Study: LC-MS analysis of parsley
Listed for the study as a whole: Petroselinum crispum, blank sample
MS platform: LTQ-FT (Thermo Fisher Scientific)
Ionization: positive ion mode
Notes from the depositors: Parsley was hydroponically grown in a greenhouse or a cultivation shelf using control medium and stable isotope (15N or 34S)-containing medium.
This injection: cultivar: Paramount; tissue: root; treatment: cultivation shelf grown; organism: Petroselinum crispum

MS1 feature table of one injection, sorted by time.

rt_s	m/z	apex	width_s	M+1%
6088	964.8302	5.4e4	37	-
6088	442.3334	3.6e4	14	-
6088	510.2932	2.8e4	49	-
6088	653.5242	2.6e4	38	-
6092	951.8390	8.9e4	45	-
6092	614.7384	5.4e4	86	-
6096	535.3407	7.8e4	18	-
6096	786.4813	5.1e4	57	60
6096	466.2671	2.8e4	30	-
6099	580.3300	4.9e4	35	-
6099	531.3864	4.2e4	27	-
6099	675.7539	3.8e4	27	-
6099	253.0860	3.7e4	68	-
6099	548.3639	3.2e4	42	-
6103	389.2480	1.2e5	19	-
6108	592.5478	1.3e5	27	40
6108	482.4063	9.7e4	31	-
6108	679.4349	8.6e4	28	-
6108	1288.1895	5.3e4	31	-
6108	716.4382	5.2e4	88	-
6112	487.3605	9.4e4	35	-
6112	962.2513	5.9e4	72	-
6112	612.6453	4.6e4	203	-
6112	938.8800	2.5e4	24	-
6112	652.1644	1.3e4	32	-
6119	443.3339	6.8e4	28	-
6119	843.0968	5.9e4	39	-
6119	605.4215	3.7e4	45	-
6119	538.3884	2.8e4	31	-
6123	407.2587	8.8e4	32	-
6123	952.8408	6.3e4	48	-
6123	459.3085	5.0e4	23	-
6123	937.8650	3.2e4	54	-
6127	1287.1777	9.8e4	99	-
6127	959.6802	4.6e4	107	-
6127	954.8622	4.0e4	88	-
6127	442.3370	2.8e4	36	-
6131	643.5873	1.5e5	129	-
6131	565.5669	1.1e5	122	44
6131	954.8718	3.8e4	57	-
6131	482.2628	2.5e4	73	-
6135	565.3730	3.4e4	32	-
6135	483.7203	2.9e4	41	-
6139	610.5697	2.8e4	30	-
6142	1289.1669	2.3e4	59	-
6145	748.6411	3.8e4	36	-
6149	389.2475	9.5e4	15	-
6149	677.0180	5.2e4	36	-
6149	1127.6276	2.9e4	32	-
6152	730.5688	4.8e4	22	-
6152	790.5990	4.0e4	25	-
6152	1124.0931	3.7e4	25	-
6152	735.5193	3.2e4	18	-
6157	409.2743	1.4e5	32	29
6157	538.3928	7.2e4	25	-
6157	519.1397	2.7e4	17	-
6160	352.3207	1.2e5	21	-
6160	664.6056	9.2e4	18	49
6160	371.1015	5.8e4	17	-
6160	843.0977	5.4e4	21	-
6160	645.5886	2.6e4	128	-
6163	456.3107	1.0e5	13	-
6163	1286.1737	8.8e4	92	-
6163	470.3261	8.0e4	21	-
6163	485.3430	2.8e4	25	-
6163	484.2795	2.0e4	21	-
6163	650.6209	1.5e4	35	-
6167	513.2981	9.4e4	10	-
6167	653.5782	3.4e4	26	-
6170	407.2585	9.4e4	24	43
6170	424.2839	7.3e4	13	-
6173	848.6300	4.5e4	11	-
6173	675.7495	3.1e4	19	-
6173	669.6152	2.4e4	24	-
6173	506.3079	1.7e4	11	-
6176	924.2812	4.9e4	23	73
6178	869.5607	4.6e4	30	-
6178	594.3454	2.9e4	24	-
6178	524.3074	2.6e4	17	-
6180	481.1348	3.4e4	28	-
6180	510.2897	2.5e4	9	-
6182	825.5315	5.2e4	28	-
6182	595.3516	3.0e4	36	-
6182	663.4624	2.4e4	18	-
6184	924.2638	5.2e4	24	69
6184	663.4514	4.1e4	126	-
6184	605.4019	3.4e4	53	-
6184	406.2431	1.9e4	31	-
6191	391.2639	1.1e5	16	-
6191	937.8562	3.1e4	19	-
6195	679.4333	1.4e5	19	-
6195	737.5510	5.6e4	17	-
6195	610.5702	4.0e4	105	-
6195	466.2671	3.9e4	29	-
6195	561.3773	3.8e4	26	-
6200	477.2624	1.4e5	19	41
6200	500.3374	1.3e5	16	-
6200	407.2582	1.0e5	16	-
6200	501.3694	8.4e4	19	-
6203	580.4006	1.5e5	28	44
6203	493.2340	1.4e5	36	-
6203	601.3281	9.0e4	19	-
6203	594.4158	6.9e4	23	-
6203	517.3523	6.7e4	19	-
6203	506.3008	2.0e4	23	-
6207	457.3497	1.2e5	23	-
6207	466.4116	3.6e4	32	-
6207	669.6077	1.7e4	26	-
6210	700.4469	3.4e4	77	-
6214	473.3238	6.1e4	25	-
6214	618.4215	3.9e4	44	-
6214	999.3058	3.7e4	43	-
6214	582.3575	2.7e4	41	-
6214	282.2778	2.0e4	25	-
6219	205.1950	1.3e5	22	-
6219	454.2943	9.1e4	21	-
6219	1124.1034	4.2e4	35	-
6223	846.0625	3.8e4	27	-
6223	310.3105	3.3e4	29	-
6232	647.4062	7.0e4	16	-
6232	617.4192	7.0e4	53	-
6232	615.4068	5.2e4	42	-
6235	459.3266	1.6e5	17	-
6235	440.3159	4.4e4	14	-
6239	891.5838	7.6e4	13	-
6239	964.8243	7.3e4	103	-
6239	788.6121	5.2e4	28	-
6239	959.6883	4.9e4	19	-
6242	438.3366	1.8e5	13	34
6242	793.5627	7.1e4	25	-
6244	767.5427	1.5e5	10	-
6244	562.9524	6.2e4	125	-
6246	914.6334	1.3e5	10	-
6246	543.2873	9.7e4	12	-
6246	935.5546	7.8e4	10	-
6246	487.3210	7.5e4	12	-
6246	517.7186	7.5e4	180	-
6246	516.9747	7.0e4	72	-
6246	750.2048	5.9e4	178	-
6246	1124.1242	4.5e4	19	-
6246	673.2217	3.8e4	85	-
6249	589.4101	1.8e5	19	34
6249	846.6049	1.6e5	12	70
6249	536.3745	8.8e4	12	-
6249	609.2708	8.6e4	19	-
6249	967.4163	6.3e4	131	-
6249	563.8343	4.8e4	89	-
6249	795.4607	3.0e4	26	-
6252	862.6010	1.6e5	12	-
6252	876.6134	1.1e5	12	-
6252	496.3792	9.8e4	15	-
6252	481.3429	9.1e4	21	-
6252	519.2119	7.2e4	143	-
6252	523.3537	6.7e4	15	-
6252	561.1957	4.6e4	131	-
6252	473.3236	4.0e4	19	-
6254	524.3764	8.0e4	12	-
6254	363.2312	5.2e4	12	-
6254	851.5986	4.8e4	14	-
6254	518.4630	4.6e4	84	-
6254	458.3547	2.9e4	39	-
6258	562.0729	7.1e4	59	-
6258	843.0984	6.3e4	40	-
6258	429.2988	5.6e4	27	-
6261	256.2634	8.8e4	19	-
6261	297.2896	6.7e4	15	-
6261	413.3237	6.1e4	27	-
6261	328.2624	5.6e4	14	-
6265	568.5492	1.6e5	15	48
6265	600.4136	1.4e5	17	-
6265	561.3776	1.0e5	15	-
6265	644.5909	3.1e4	49	-
6265	431.1646	2.2e4	19	-
6269	999.2920	4.2e4	46	-
6271	205.1949	6.5e4	15	-
6271	651.1552	3.6e4	93	-
6273	424.3201	4.0e4	27	-
6273	484.3073	3.0e4	9	-
6273	1019.2273	2.4e4	18	-
6273	1001.2942	2.3e4	19	-
6275	964.8323	6.3e4	18	-
6275	867.2731	5.3e4	37	52
6275	605.4050	5.2e4	8	-
6275	959.6845	5.0e4	58	-
6275	560.3232	3.9e4	38	-
6275	457.2941	2.6e4	13	-
6277	445.1198	2.3e4	36	-
6279	864.2672	1.6e5	26	76
6279	871.1800	1.5e5	31	83
6279	518.8356	3.0e4	46	-
6279	526.3164	2.2e4	22	-
6281	663.4543	2.4e4	34	-
6283	271.1880	5.9e4	138	-
6283	825.4422	2.5e4	20	-
6287	409.2742	9.7e4	18	-
6287	517.7181	5.7e4	19	-
6287	565.1552	4.8e4	125	-
6287	466.2678	2.6e4	25	-
6291	516.9742	4.6e4	34	-
6291	1124.1212	4.3e4	22	-
6291	1122.3624	3.9e4	24	-
6291	563.8349	3.7e4	25	-
6291	613.6943	3.2e4	24	-
6291	518.0899	2.5e4	35	-
6295	1000.2893	5.5e4	40	-
6295	450.2689	2.4e4	25	-
6307	519.2136	2.5e4	25	-
6307	253.0853	2.4e4	29	-
